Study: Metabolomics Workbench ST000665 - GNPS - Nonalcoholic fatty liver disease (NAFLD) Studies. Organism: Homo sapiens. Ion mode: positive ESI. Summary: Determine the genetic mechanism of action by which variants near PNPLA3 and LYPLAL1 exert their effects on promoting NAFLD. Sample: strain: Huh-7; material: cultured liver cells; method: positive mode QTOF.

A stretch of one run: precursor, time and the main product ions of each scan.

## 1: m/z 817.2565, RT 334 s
817.255 100
800.547 7
800.508 1
799.566 1
799.539 1
782.565 1
782.534 3
764.531 1
759.589 1
759.563 2
758.580 1
757.416 1
628.523 2
627.533 1
623.268 1
364.291 8
363.290 9
340.294 9
339.288 12
205.196 1
184.073 2
59.062 11

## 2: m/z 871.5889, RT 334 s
871.592 100
813.609 6
811.478 12
677.559 82
184.072 20

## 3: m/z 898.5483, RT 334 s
898.549 28
704.520 100
184.073 13

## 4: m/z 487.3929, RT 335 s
487.396 82
445.015 24
427.009 100
324.913 15
324.897 7
232.980 11
195.033 11
146.878 15
59.061 37

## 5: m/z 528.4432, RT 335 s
528.446 100
329.203 16
257.220 11
100.112 49
83.088 6

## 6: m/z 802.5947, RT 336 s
802.591 100
785.533 3
785.507 2
784.562 2
743.462 2
742.476 3
613.513 38
476.307 2
339.292 2
184.072 16

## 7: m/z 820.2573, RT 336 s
820.252 100
786.591 3
768.007 6
762.589 14
761.449 14
760.425 4
738.504 3
733.456 2
727.502 7
726.506 2
700.446 5
679.529 2
626.507 2
626.170 2
625.506 6
566.208 2
339.287 4
304.207 2
184.086 2
184.072 10
60.068 2
59.062 11

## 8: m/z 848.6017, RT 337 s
830.660 4
830.596 100
790.627 6
790.578 14
790.526 5
790.473 5
789.502 14
788.527 41
761.439 6
728.497 4
665.513 15
663.515 6
524.523 5
524.495 15
506.490 85
488.480 10
476.475 4
268.262 5
250.252 26
184.072 8

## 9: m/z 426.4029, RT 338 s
426.405 57
408.416 7
368.366 17
368.348 40
366.368 7
326.341 8
282.317 20
100.112 5
59.063 100

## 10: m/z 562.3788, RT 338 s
562.378 13
368.351 11
195.036 100
116.968 9

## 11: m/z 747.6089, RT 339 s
689.557 100
184.073 38

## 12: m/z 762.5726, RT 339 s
762.569 37
704.522 100
621.491 6
577.516 5
184.073 24
